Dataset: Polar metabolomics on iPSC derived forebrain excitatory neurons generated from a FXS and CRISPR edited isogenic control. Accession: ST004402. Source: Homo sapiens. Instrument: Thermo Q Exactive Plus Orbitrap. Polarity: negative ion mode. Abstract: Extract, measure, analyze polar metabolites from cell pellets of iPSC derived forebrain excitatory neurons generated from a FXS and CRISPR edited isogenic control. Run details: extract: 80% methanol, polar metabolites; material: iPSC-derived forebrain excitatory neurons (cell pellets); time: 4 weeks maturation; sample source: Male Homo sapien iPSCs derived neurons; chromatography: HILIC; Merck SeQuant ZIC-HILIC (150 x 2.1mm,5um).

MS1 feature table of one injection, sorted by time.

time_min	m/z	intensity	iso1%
5.10	216.052	4.1e4	-
5.10	107.060	3.9e4	-
5.10	175.098	3.3e4	-
5.12	162.055	6.0e4	-
5.12	211.062	4.2e4	-
5.15	211.097	5.8e4	-
5.15	110.071	4.2e4	-
5.17	117.020	2.1e5	-
5.17	328.045	1.4e5	20
5.17	192.077	6.6e4	-
5.17	178.073	6.4e4	-
5.17	206.068	5.3e4	-
5.17	186.067	5.1e4	-
5.17	124.014	5.0e4	-
5.17	226.092	4.4e4	-
5.17	182.056	4.1e4	-
5.17	194.056	3.9e4	-
5.17	112.003	3.9e4	-
5.17	234.063	3.9e4	-
5.17	120.032	3.8e4	-
5.17	83.032	3.6e4	-
5.17	109.051	3.5e4	-
5.20	172.957	1.7e5	-
5.20	116.034	1.4e5	-
5.20	180.041	5.8e4	-
5.20	96.976	5.4e4	-
5.20	141.030	4.8e4	-
5.20	137.939	4.7e4	-
5.20	96.044	4.0e4	-
5.20	190.081	3.4e4	-
5.20	163.070	3.4e4	-
5.22	162.959	1.5e5	-
5.22	154.946	9.9e4	-
5.22	152.082	6.1e4	-
5.22	71.012	5.6e4	-
5.22	186.041	4.9e4	-
5.22	126.055	4.5e4	-
5.22	163.025	4.5e4	-
5.22	124.039	4.3e4	-
5.22	94.037	4.1e4	-
5.22	156.066	3.3e4	-
5.24	199.037	8.8e4	-
5.24	108.044	6.4e4	-
5.24	199.098	5.2e4	-
5.24	127.075	4.4e4	-
5.24	215.105	4.3e4	-
5.24	312.011	4.2e4	-
5.24	93.019	3.4e4	-
5.24	214.092	3.3e4	-
5.24	74.992	3.3e4	-
5.27	228.932	9.2e4	-
5.27	122.966	5.9e4	-
5.27	245.039	3.9e4	-
5.27	113.023	3.9e4	-
5.29	156.942	3.7e4	-
5.32	117.020	2.1e5	-
5.32	117.045	9.3e4	-
5.32	215.082	7.3e4	-
5.32	176.065	4.5e4	-
5.32	136.998	4.3e4	-
5.32	171.030	4.2e4	-
5.34	141.020	5.9e4	-
5.34	131.060	5.6e4	-
5.34	78.958	5.4e4	-
5.34	106.036	5.2e4	-
5.34	121.003	4.1e4	-
5.34	248.973	3.4e4	-
5.37	206.068	4.5e4	-
5.37	148.070	4.4e4	-
5.37	192.088	4.3e4	-
5.37	84.044	3.9e4	-
5.37	188.046	3.6e4	-
5.37	124.059	3.3e4	-
5.39	106.043	6.1e4	-
5.39	251.032	5.5e4	-
5.39	139.061	4.5e4	-
5.39	216.052	4.5e4	-
5.39	145.059	4.3e4	-
5.39	129.045	4.3e4	-
5.39	174.030	4.1e4	-
5.39	83.032	3.5e4	-
5.41	103.039	7.7e4	-
5.41	187.081	6.7e4	-
5.41	109.003	6.1e4	-
5.41	100.998	4.7e4	-
5.41	123.038	4.6e4	-
5.41	154.025	3.6e4	-
5.41	198.041	3.5e4	-
5.44	163.039	3.7e4	-
5.44	127.014	3.6e4	-
5.46	175.024	1.6e5	-
5.46	168.041	5.8e4	-
5.46	273.076	4.8e4	-
5.46	222.063	4.7e4	-
5.46	244.897	4.4e4	-
5.46	151.039	4.1e4	-
5.46	119.048	3.5e4	-
5.46	225.926	3.4e4	-
5.49	243.899	7.9e4	-
5.49	258.047	3.8e4	-
5.49	245.895	3.4e4	-
5.51	299.066	4.6e4	-
5.51	137.939	3.3e4	-
5.53	218.054	1.0e5	-
5.53	582.150	4.0e4	-
5.54	456.154	1.1e5	21
5.56	259.068	1.4e5	-
5.58	79.954	9.1e4	-
5.58	196.161	4.1e4	-
5.61	126.030	7.7e4	-
5.61	189.089	7.1e4	-
5.61	137.071	6.8e4	-
5.61	186.041	5.9e4	-
5.61	208.062	5.2e4	-
5.61	216.052	4.7e4	-
5.61	221.067	4.7e4	-
5.61	194.056	4.7e4	-
5.61	148.070	4.7e4	-
5.61	226.092	3.4e4	-
5.65	255.100	1.4e5	-
5.65	237.053	1.1e5	-
5.65	266.116	8.1e4	-
5.65	170.071	6.9e4	-
5.65	153.066	5.5e4	-
5.65	129.045	5.5e4	-
5.65	103.998	5.4e4	-
5.65	137.054	5.4e4	-
5.65	151.070	5.3e4	-
5.65	198.041	4.1e4	-
5.65	254.116	4.1e4	-
5.68	237.064	6.6e4	-
5.68	126.055	5.2e4	-
5.68	97.162	5.2e4	-
5.68	134.054	5.1e4	-
5.68	190.081	4.6e4	-
5.68	240.084	3.8e4	-
5.68	241.091	3.3e4	-
5.70	153.085	4.3e4	-
5.70	277.071	3.9e4	-
5.72	448.180	1.6e5	24
5.72	393.153	1.3e5	-
5.72	107.037	1.1e5	-
5.72	251.070	6.0e4	-
5.72	293.049	5.7e4	-
5.72	189.089	5.2e4	-
5.72	192.066	5.0e4	-
5.72	195.984	4.9e4	-
5.72	224.057	4.0e4	-
5.73	437.170	5.1e4	-
5.75	130.081	1.7e5	-
5.75	84.027	4.4e4	-
5.75	401.161	3.4e4	-
5.77	130.091	1.7e5	-
5.77	130.079	6.4e4	-
5.77	97.162	5.4e4	-
5.79	236.975	1.6e5	-
5.79	120.995	7.5e4	-
5.79	295.998	7.4e4	-
5.79	281.151	7.0e4	-
5.79	155.009	5.6e4	-
5.79	299.091	5.0e4	-
5.79	72.008	4.0e4	-
5.80	252.089	3.4e4	-
5.82	131.083	1.2e5	-
5.82	115.050	7.3e4	-
5.82	267.073	7.1e4	-
5.82	153.030	6.5e4	-
5.82	260.077	5.5e4	-
5.82	103.039	4.3e4	-
5.82	94.037	4.3e4	-
5.82	478.189	4.7e4	-
5.84	237.053	6.0e4	-
5.84	119.034	5.8e4	-
5.84	217.084	3.9e4	-
5.84	107.049	3.9e4	-
5.87	130.090	1.4e5	-
5.87	122.054	5.2e4	-
5.87	243.087	3.8e4	-
5.87	229.072	5.8e4	-
5.87	259.095	4.5e4	-
5.87	265.084	3.6e4	-
5.89	228.089	2.4e5	-
5.89	117.019	2.2e5	-
5.89	255.100	1.1e5	-
5.89	172.051	1.1e5	-
5.89	218.104	9.2e4	-
5.89	257.115	9.2e4	-
5.89	149.054	7.0e4	-
5.89	135.038	6.4e4	-
5.89	96.044	6.2e4	-
5.89	121.059	6.0e4	-
5.89	215.068	6.0e4	-
5.89	181.051	5.8e4	-
5.89	131.060	5.6e4	-
5.89	197.057	5.5e4	-
5.89	231.100	5.2e4	-
5.89	186.066	4.8e4	-
5.89	296.127	4.7e4	-
5.89	237.057	4.7e4	-
5.89	234.100	4.7e4	-
5.89	294.111	4.6e4	-
5.89	123.066	4.3e4	-
5.89	241.121	4.2e4	-
5.89	273.111	4.2e4	-
5.89	258.111	3.5e4	-
5.89	256.084	3.4e4	-
5.89	335.068	6.3e4	-
5.91	429.119	1.6e5	-
5.91	499.167	1.5e5	26
5.91	757.254	8.8e4	-
5.91	140.985	8.3e4	-
5.91	126.904	5.8e4	-
5.91	167.107	5.1e4	-
5.91	519.154	4.3e4	-
5.91	236.971	4.2e4	-
5.91	419.043	3.8e4	-
5.91	113.023	3.4e4	-
5.92	654.197	6.6e4	-
5.92	513.146	4.0e4	-
5.96	118.050	1.9e5	-
5.96	94.037	4.2e4	-
5.97	516.224	4.0e4	-
5.99	411.057	2.2e5	18
5.99	140.071	8.3e4	-
5.99	116.049	8.0e4	-
5.99	489.035	4.8e4	22
5.99	84.027	3.8e4	-
5.99	72.008	3.7e4	-
5.99	485.146	3.4e4	-
6.01	463.164	1.9e5	20
6.01	144.029	1.3e5	-
6.01	117.020	1.2e5	-
6.01	187.072	1.2e5	-
6.01	120.995	6.9e4	-
6.01	192.066	5.2e4	-
6.01	139.014	4.3e4	-
6.01	71.012	4.2e4	-
6.01	142.065	4.2e4	-
6.01	111.008	3.7e4	-
6.01	365.038	3.4e4	-
6.01	225.064	2.2e5	11
6.01	299.066	6.2e4	-
6.03	126.019	1.4e5	-
6.03	429.154	6.3e4	23
6.03	158.081	5.5e4	-
6.03	414.171	4.1e4	44
6.03	142.998	3.7e4	-
6.03	451.137	3.4e4	-
6.06	406.127	7.2e4	18
6.08	265.057	7.3e4	10
6.08	180.033	6.0e4	-
6.08	99.007	4.8e4	-
6.08	103.039	3.5e4	-
6.08	141.091	3.3e4	-
6.09	267.066	7.0e4	-
6.11	207.545	1.2e5	-
6.11	104.034	7.5e4	-
6.11	158.060	7.3e4	-
6.11	127.075	3.4e4	-
6.13	231.023	1.8e5	2
6.13	84.044	1.0e5	-
6.13	124.990	9.3e4	-
6.13	144.045	8.6e4	-
6.13	331.029	4.0e4	-
6.13	338.073	4.0e4	-
6.13	151.039	3.9e4	-
6.13	170.081	3.4e4	-
6.13	186.066	3.3e4	-
6.15	117.020	1.3e5	-
6.15	168.027	5.1e4	-
6.15	136.014	4.8e4	-
6.15	315.081	4.4e4	-
6.15	141.030	4.2e4	-
6.15	113.023	3.9e4	-
6.15	115.058	3.5e4	-
6.18	438.080	9.0e4	-
6.18	189.040	8.5e4	-
6.18	119.034	7.9e4	-
6.18	215.023	5.7e4	-
6.18	97.003	5.6e4	-
6.18	227.093	4.9e4	-
6.18	195.067	4.8e4	-
6.18	141.020	3.9e4	-
6.18	174.055	3.6e4	-
6.18	215.105	3.5e4	-
6.18	460.062	3.4e4	-
6.23	135.970	7.9e4	-
6.23	102.018	6.2e4	-
6.23	211.097	5.1e4	-
6.23	158.126	3.3e4	-
6.25	115.002	5.0e4	-
6.25	199.081	3.4e4	-
6.27	182.056	6.3e4	-
6.27	106.036	4.5e4	-
6.27	268.925	4.1e4	-
6.27	123.901	3.6e4	-
6.27	176.065	3.2e4	-
6.30	219.088	4.8e4	-
6.30	178.073	4.8e4	-
6.30	106.048	4.6e4	-
6.30	134.054	4.4e4	-
6.30	163.050	3.7e4	-
6.30	226.092	3.6e4	-
6.32	155.045	1.9e5	-
6.32	181.051	4.8e4	-
6.32	222.915	4.3e4	-
6.32	72.992	3.8e4	-
6.33	262.908	3.6e4	-
6.35	116.927	1.6e5	-
6.35	156.942	7.3e4	-
6.35	168.049	5.3e4	-
6.35	180.957	5.2e4	-
6.35	203.013	4.5e4	-
6.35	188.939	4.2e4	-
6.35	140.977	3.5e4	-
6.37	215.068	7.2e4	-
6.37	173.957	5.9e4	-
6.37	205.092	5.1e4	-
6.37	199.037	4.9e4	-
6.37	207.088	4.1e4	-
6.37	129.045	3.9e4	-
6.37	107.060	3.3e4	-
6.40	228.932	1.2e5	-
6.42	194.905	8.0e4	-
6.42	74.992	5.9e4	-
6.42	127.075	5.5e4	-
6.42	80.010	4.2e4	-
6.42	243.062	3.9e4	-
6.42	140.985	3.8e4	-
6.44	206.046	8.9e4	-
6.44	122.966	6.8e4	-
6.44	136.039	3.4e4	-
6.47	96.044	3.4e4	-
6.49	117.020	1.6e5	-
6.49	158.054	7.8e4	-
6.49	174.041	5.9e4	-
6.49	312.011	5.1e4	-
6.49	168.077	4.4e4	-
6.49	131.060	4.1e4	-
6.49	151.070	3.9e4	-
6.49	186.067	3.8e4	-
6.49	153.066	3.7e4	-
6.49	208.062	3.5e4	-
6.52	151.025	1.2e5	-
6.52	199.098	5.1e4	-
6.52	215.104	4.1e4	-
6.52	201.041	3.5e4	-
6.52	148.070	3.3e4	-
6.54	162.959	1.7e5	-
6.54	84.044	3.3e4	-
6.54	217.108	3.3e4	-
6.56	140.045	1.1e5	-
6.56	201.049	6.4e4	-
6.56	116.066	5.7e4	-
6.56	130.050	4.5e4	-
6.56	149.071	3.9e4	-
6.56	77.968	3.8e4	-
6.56	115.002	3.7e4	-
6.59	156.063	5.3e4	-
6.59	262.029	4.2e4	-
6.59	240.871	4.0e4	-
6.61	152.995	8.4e4	-
6.61	173.056	4.4e4	-
6.61	116.030	4.3e4	-
6.61	290.037	4.3e4	-
6.61	289.071	3.5e4	-
6.64	162.078	2.2e5	-
6.64	147.030	2.0e5	-
6.64	120.019	2.0e5	-
6.64	160.062	2.0e5	-
6.64	135.066	1.9e5	-
6.64	165.077	1.8e5	-
6.64	159.030	1.7e5	-
6.64	243.100	1.6e5	-
6.64	158.035	1.5e5	-
6.64	239.105	1.5e5	5
6.64	104.024	1.5e5	-
6.64	132.019	1.5e5	-
6.64	143.035	1.4e5	-
6.64	230.104	1.4e5	5
6.64	226.073	1.3e5	-
6.64	172.070	1.3e5	-
6.64	223.073	1.3e5	-
6.64	241.084	1.3e5	-
6.64	232.084	1.2e5	-
6.64	203.057	1.2e5	-
6.64	229.084	1.2e5	-
6.64	135.019	1.2e5	-
6.64	251.105	1.2e5	-
6.64	215.093	1.2e5	-
6.64	227.104	1.1e5	-
6.64	132.039	1.1e5	-
6.64	94.040	1.1e5	-
6.64	79.029	1.1e5	-
6.64	118.003	1.1e5	-
6.64	158.054	1.0e5	-
6.64	220.083	1.0e5	-
6.64	147.055	9.9e4	-
6.64	137.046	9.7e4	-
6.64	180.077	9.6e4	-
